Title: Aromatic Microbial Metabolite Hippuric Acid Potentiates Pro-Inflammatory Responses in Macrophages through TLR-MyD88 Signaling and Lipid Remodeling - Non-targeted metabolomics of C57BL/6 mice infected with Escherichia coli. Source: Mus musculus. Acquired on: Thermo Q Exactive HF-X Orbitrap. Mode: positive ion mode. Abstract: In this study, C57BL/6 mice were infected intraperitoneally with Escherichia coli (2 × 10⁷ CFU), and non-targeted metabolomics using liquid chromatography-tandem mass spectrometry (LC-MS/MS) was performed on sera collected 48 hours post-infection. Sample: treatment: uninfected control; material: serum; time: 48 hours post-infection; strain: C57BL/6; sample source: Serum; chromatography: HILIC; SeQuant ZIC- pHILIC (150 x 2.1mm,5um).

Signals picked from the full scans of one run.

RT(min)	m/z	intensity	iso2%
13.11	137.071	5.9e6	-
13.11	61.040	1.8e6	-
13.11	203.151	3.7e5	-
13.13	88.076	4.8e6	-
13.16	260.172	5.8e6	-
13.20	374.918	1.7e6	-
13.22	194.085	6.5e6	-
13.22	88.076	5.5e6	-
13.22	141.114	1.5e6	-
13.22	195.123	1.3e6	-
13.22	253.023	6.1e5	-
13.26	135.102	6.1e6	-
13.33	160.076	2.9e6	-
13.35	88.076	4.9e6	-
13.35	157.080	3.7e6	-
13.35	152.128	2.2e6	-
13.35	147.113	2.1e6	-
13.35	61.040	1.8e6	-
13.37	118.086	5.2e6	-
13.37	130.087	2.0e6	-
13.37	177.103	1.8e6	-
13.39	84.081	9.7e5	-
13.41	135.102	5.9e6	-
13.41	124.087	4.7e5	-
13.43	88.076	4.8e6	-
13.45	59.061	5.5e6	-
13.48	171.113	4.7e6	-
13.50	212.099	1.1e6	-
13.50	212.101	6.9e5	-
13.50	212.103	6.6e5	-
13.52	147.110	9.8e5	-
13.52	174.124	7.0e5	-
13.52	164.085	6.0e5	-
13.54	157.074	9.9e5	-
13.54	147.098	4.8e5	-
13.56	135.102	6.4e6	-
13.56	59.061	5.2e6	-
13.56	90.095	9.2e5	-
13.56	95.061	5.8e5	-
13.56	345.059	5.0e5	-
13.56	124.087	4.4e5	-
13.56	521.011	3.3e5	-
13.58	155.127	6.5e6	-
13.58	122.081	6.3e6	-
13.58	88.076	5.3e6	-
13.58	170.093	4.1e6	-
13.58	118.079	1.8e6	-
13.58	129.103	1.5e6	-
13.58	148.110	1.1e6	-
13.58	53.023	1.0e6	-
13.58	53.024	8.0e5	-
13.58	102.092	5.1e5	-
13.60	499.041	2.3e6	-
13.60	358.201	2.2e6	6
13.60	323.077	1.8e6	-
13.60	137.104	1.4e6	-
13.60	239.106	5.0e5	-
13.60	169.095	3.6e5	-
13.60	191.103	3.5e5	-
13.62	521.023	4.1e5	-
13.63	161.079	5.0e6	-
13.63	147.110	7.7e5	-
13.63	213.095	5.4e5	-
13.65	212.090	8.9e5	-
13.65	160.072	5.0e5	-
13.69	675.006	4.8e5	-
13.69	124.087	3.3e5	-
13.71	318.130	3.5e5	-
13.73	114.092	5.2e6	-
13.75	160.072	5.6e5	-
13.79	161.079	6.5e6	-
13.80	178.106	2.6e6	-
13.88	172.134	2.7e6	-
13.90	149.024	6.9e6	-
13.90	118.087	6.5e6	-
13.90	59.061	5.6e6	-
13.90	88.076	5.5e6	-
13.94	176.117	3.4e6	-
13.94	175.114	1.7e6	-
13.94	212.090	6.0e5	-
13.96	114.092	5.1e6	-
13.96	388.191	9.7e5	-
13.96	160.072	5.4e5	-
13.97	162.083	3.4e5	-
13.99	158.093	2.8e6	-
13.99	175.123	1.6e6	-
13.99	195.123	1.1e6	-
13.99	160.080	4.1e5	-
14.01	116.071	3.7e6	-
14.01	386.207	2.4e6	-
14.01	184.131	4.5e5	-
14.03	176.117	4.8e6	-
14.03	130.098	3.3e6	-
14.03	112.087	8.4e5	-
14.03	115.076	3.9e5	-
14.05	184.124	1.4e6	-
14.07	175.116	2.8e6	-
14.07	175.112	8.0e5	-
14.07	175.133	4.8e5	-
14.07	114.103	4.1e5	-
14.07	175.107	3.8e5	-
14.07	527.048	3.7e5	-
14.09	110.072	4.2e6	-
14.09	175.125	9.1e5	-
14.09	175.102	7.6e5	-
14.09	175.139	6.0e5	-
14.11	79.021	3.6e5	-
14.12	175.111	4.5e5	-
14.14	135.102	6.3e6	-
14.14	59.061	5.8e6	-
14.16	152.129	2.4e6	-
14.16	158.961	9.7e5	-
14.18	165.088	5.1e6	-
14.18	189.135	1.2e6	-
14.18	195.123	1.1e6	-
14.22	122.082	6.5e6	-
14.22	149.024	6.3e6	-
14.24	118.087	6.1e6	-
14.24	61.040	1.9e6	-
14.26	152.128	2.2e6	-
14.29	110.072	4.6e6	-
14.29	176.967	4.2e5	-
14.31	149.024	6.1e6	-
14.33	161.079	1.6e6	-
14.33	552.846	9.2e5	-
14.35	172.134	2.9e6	-
14.35	61.040	1.9e6	-
14.35	195.088	6.1e5	-
14.35	354.940	4.0e5	-
14.39	394.892	7.1e5	-
14.39	129.091	3.2e5	-
14.41	353.939	3.8e5	-
14.43	212.091	7.4e5	-
14.46	59.061	6.8e6	-
14.46	151.097	1.3e6	-
14.46	276.196	8.2e5	-
14.48	528.900	2.2e6	-
14.48	550.869	5.5e5	-
14.60	212.099	1.2e6	-
14.60	158.961	1.0e6	-
14.60	212.102	5.2e5	-
14.61	61.040	1.9e6	-
14.67	374.905	5.0e5	-
14.69	171.113	4.6e6	-
14.69	212.091	5.5e5	-
14.69	704.864	5.4e5	-
14.71	88.076	5.4e6	-
14.73	59.061	6.8e6	-
14.73	114.092	5.3e6	-
14.75	61.040	2.0e6	-
14.80	61.040	1.9e6	-
14.80	109.102	9.7e5	-
14.86	212.090	6.3e5	-
14.86	176.967	4.1e5	-
14.88	172.134	2.6e6	-
14.90	114.092	5.5e6	-
14.92	152.129	2.0e6	-
14.92	254.949	4.8e5	-
14.92	236.939	3.2e5	-
14.99	212.102	6.5e5	-
14.99	411.919	3.1e5	-
15.03	118.087	6.7e6	-
15.03	88.076	5.4e6	-
15.03	212.090	6.2e5	-
15.05	149.024	6.4e6	-
15.07	59.061	5.2e6	-
15.07	239.139	4.1e6	-
15.11	210.080	3.2e5	-
15.12	256.166	3.4e5	-
15.14	61.040	2.0e6	-
15.14	176.967	4.3e5	-
15.16	171.113	4.6e6	-
15.18	217.108	2.7e6	-
15.20	149.024	6.8e6	-
15.20	135.102	5.2e6	-
15.20	173.081	8.3e5	-
15.20	369.962	4.6e5	-
15.24	198.954	3.8e6	-
15.26	114.092	5.2e6	-
15.26	172.134	2.6e6	-
15.39	239.140	4.0e6	-
15.39	212.090	7.0e5	-
15.39	176.968	4.1e5	-
15.39	214.928	3.2e5	-
15.48	59.061	3.2e6	-
15.48	61.040	1.9e6	-
15.48	240.143	5.5e5	-
15.50	156.077	5.4e6	-
15.50	376.894	3.2e5	-
15.58	135.102	5.1e6	-
15.58	171.113	4.6e6	-
15.58	176.968	4.6e5	-
15.60	149.024	6.7e6	-
15.60	118.087	6.2e6	-
15.60	123.041	1.0e6	-
15.62	61.040	2.0e6	-
15.62	235.967	6.4e5	-
15.64	152.129	1.8e6	-
15.65	550.882	1.0e6	-
15.67	114.092	5.3e6	-
